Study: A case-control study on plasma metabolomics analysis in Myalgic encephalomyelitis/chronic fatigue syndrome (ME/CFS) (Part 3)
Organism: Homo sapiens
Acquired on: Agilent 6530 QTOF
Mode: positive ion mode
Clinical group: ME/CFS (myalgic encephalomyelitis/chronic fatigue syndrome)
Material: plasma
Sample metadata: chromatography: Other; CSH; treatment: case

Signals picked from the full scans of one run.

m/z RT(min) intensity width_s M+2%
718.627 5.89 7.5e3 3 -
892.555 5.89 6.2e3 7 46
704.616 5.89 5.5e3 3 -
661.551 5.89 5.4e3 4 -
800.621 5.89 4.2e3 5 -
913.621 5.89 2.4e3 3 -
808.594 5.90 3.3e3 6 -
748.031 5.90 3.3e3 8 -
749.601 5.90 2.6e3 5 -
690.597 5.90 2.5e3 5 -
762.580 5.91 3.8e3 3 -
825.625 5.91 2.4e3 13 -
639.499 5.92 5.7e3 6 -
242.120 5.92 3.6e3 10 -
136.071 5.92 3.0e3 10 -
739.542 5.92 2.9e3 4 -
898.617 5.92 2.5e3 5 -
791.548 5.93 6.0e3 6 -
230.141 5.93 3.3e3 3 -
670.616 5.93 3.0e3 5 -
733.507 5.93 2.9e3 6 -
754.569 5.94 6.6e3 4 -
1347.882 5.94 5.0e3 4 49
818.567 5.94 3.6e3 4 -
782.573 5.94 3.4e3 6 -
963.581 5.94 2.5e3 5 -
731.491 5.94 7.4e3 6 -
784.537 5.94 4.4e3 4 -
166.100 5.94 2.4e3 6 -
281.164 5.94 2.2e3 8 -
200.076 5.95 3.4e3 13 -
1236.959 5.96 6.9e3 3 54
768.584 5.96 5.4e3 7 -
818.577 5.96 4.3e3 4 -
687.443 5.96 3.0e3 5 -
533.907 5.96 3.0e3 6 -
694.494 5.96 2.8e3 3 -
350.251 5.96 2.8e3 12 -
548.925 5.96 2.5e3 5 -
1126.042 5.97 6.4e3 4 38
611.589 5.99 5.5e3 5 -
390.288 5.99 2.4e3 9 -
610.586 5.99 4.9e3 6 -
625.624 5.99 4.1e3 4 -
551.928 5.99 3.9e3 17 -
576.522 5.99 2.3e3 5 -
426.202 6.00 4.9e3 5 -
256.820 6.00 2.3e3 15 -
823.635 6.01 8.3e3 12 -
788.609 6.01 3.2e3 3 -
338.092 6.02 4.6e3 22 -
819.608 6.02 2.7e3 3 -
536.909 6.02 2.3e3 6 -
228.206 6.03 7.3e3 5 -
799.629 6.03 3.3e3 8 -
166.103 6.03 2.5e3 3 -
254.241 6.04 3.4e3 8 -
214.090 6.04 2.7e3 3 -
824.638 6.04 4.0e3 4 -
426.200 6.04 3.9e3 7 -
218.122 6.04 2.3e3 7 -
686.559 6.05 2.8e3 6 -
440.212 6.06 2.8e3 8 -
230.139 6.08 4.3e3 11 -
942.461 6.08 2.6e3 5 -
911.513 6.08 2.4e3 5 -
661.548 6.08 2.3e3 7 -
464.376 6.08 3.0e3 17 -
720.598 6.08 2.7e3 5 -
782.618 6.09 4.3e3 7 -
535.911 6.09 4.1e3 42 -
258.099 6.09 3.9e3 8 -
242.123 6.09 3.9e3 7 -
824.622 6.09 2.6e3 3 -
584.552 6.09 2.4e3 4 -
734.595 6.09 2.3e3 2 -
884.503 6.10 6.8e3 5 70
849.647 6.10 5.5e3 8 -
779.583 6.10 3.8e3 7 -
548.928 6.10 3.1e3 22 -
866.593 6.10 2.3e3 3 -
303.307 6.11 4.2e3 18 -
748.038 6.11 2.6e3 11 -
694.633 6.12 5.2e3 8 -
136.065 6.12 4.4e3 3 -
483.434 6.12 2.4e3 3 -
820.622 6.12 2.3e3 3 -
781.617 6.13 7.2e3 7 -
236.167 6.13 7.0e3 46 -
300.151 6.13 5.8e3 5 -
758.586 6.13 4.6e3 8 -
228.109 6.13 3.6e3 7 -
269.254 6.13 2.9e3 4 -
166.103 6.13 2.8e3 2 -
239.148 6.13 2.5e3 7 -
848.654 6.13 7.9e3 8 -
162.120 6.13 2.4e3 4 -
864.650 6.13 2.4e3 12 -
140.903 6.13 2.3e3 6 -
483.440 6.14 2.9e3 3 -
269.248 6.14 2.8e3 5 -
584.560 6.14 2.6e3 5 -
545.929 6.14 2.5e3 11 -
734.600 6.14 2.4e3 8 -
865.611 6.15 4.9e3 7 -
936.530 6.15 4.2e3 14 -
165.112 6.15 3.9e3 23 -
413.267 6.15 3.8e3 10 -
592.951 6.15 3.0e3 13 -
917.622 6.15 3.0e3 9 -
824.636 6.15 2.9e3 5 -
864.641 6.15 2.9e3 5 -
938.530 6.16 3.9e3 12 -
480.395 6.16 2.5e3 27 -
758.578 6.17 4.6e3 10 -
275.277 6.17 4.1e3 10 -
746.600 6.17 3.6e3 4 -
736.543 6.17 2.7e3 5 -
152.050 6.17 2.6e3 9 -
1073.309 6.17 2.3e3 4 -
524.881 6.18 2.9e3 38 -
770.629 6.18 2.4e3 3 -
754.579 6.18 2.3e3 3 -
834.644 6.18 5.2e3 4 -
891.610 6.18 4.9e3 9 47
205.189 6.18 4.5e3 29 -
823.638 6.18 3.6e3 12 -
875.656 6.18 3.0e3 6 -
606.971 6.18 2.7e3 15 -
323.196 6.18 2.4e3 5 -
807.635 6.19 7.8e3 8 26
778.591 6.19 3.6e3 6 -
642.594 6.19 3.3e3 4 -
242.118 6.19 3.1e3 2 -
784.591 6.19 2.7e3 5 -
123.077 6.19 2.2e3 4 -
728.558 6.20 9.3e3 6 -
1576.220 6.20 7.1e3 3 54
1291.425 6.20 4.1e3 2 -
910.522 6.20 4.0e3 13 -
153.136 6.20 3.7e3 16 -
1072.307 6.20 2.9e3 4 -
1599.272 6.20 2.3e3 4 -
533.906 6.21 3.7e3 15 -
826.632 6.21 3.2e3 8 -
874.671 6.21 2.7e3 11 -
996.499 6.21 2.7e3 8 -
151.098 6.21 2.7e3 10 -
792.619 6.21 2.6e3 7 -
687.202 6.22 3.1e3 5 -
1288.447 6.22 2.4e3 7 -
868.560 6.23 5.3e3 7 -
682.634 6.23 3.0e3 7 -
162.116 6.23 2.7e3 5 -
628.578 6.23 2.6e3 6 -
748.048 6.23 2.3e3 2 -
352.247 6.23 3.5e3 49 -
779.596 6.23 2.3e3 5 -
832.655 6.23 2.3e3 6 -
300.147 6.24 7.0e3 8 -
1290.429 6.24 6.1e3 7 94
230.139 6.24 4.6e3 30 -
136.067 6.24 3.2e3 8 -
219.205 6.24 2.6e3 10 -
870.558 6.24 2.6e3 6 -
654.603 6.25 4.7e3 6 -
166.102 6.25 3.8e3 4 -
912.512 6.25 3.3e3 15 -
911.526 6.25 2.7e3 10 -
894.573 6.25 2.6e3 4 -
544.918 6.25 2.4e3 3 -
913.488 6.26 5.6e3 9 73
584.526 6.26 5.0e3 6 -
891.602 6.26 2.8e3 4 -
875.646 6.26 2.5e3 5 -
911.515 6.26 2.4e3 3 -
612.538 6.26 2.2e3 5 -
256.239 6.26 2.2e3 4 -
668.618 6.27 7.4e3 7 -
138.126 6.27 4.7e3 40 -
687.560 6.27 4.1e3 4 -
661.558 6.27 4.1e3 6 -
153.133 6.27 3.7e3 6 -
748.037 6.27 3.1e3 22 -
640.585 6.27 2.5e3 10 -
730.631 6.28 3.2e3 3 -
585.531 6.28 2.7e3 5 -
772.626 6.28 2.5e3 3 -
660.553 6.29 6.3e3 6 -
300.288 6.29 4.8e3 12 -
206.090 6.29 4.0e3 13 -
766.571 6.29 2.7e3 7 -
283.262 6.29 2.6e3 7 -
770.644 6.29 2.3e3 10 -
560.947 6.29 2.2e3 13 -
687.568 6.30 5.1e3 3 -
744.642 6.30 3.8e3 4 -
381.288 6.30 2.5e3 3 -
655.612 6.30 2.4e3 4 -
242.120 6.31 4.2e3 13 -
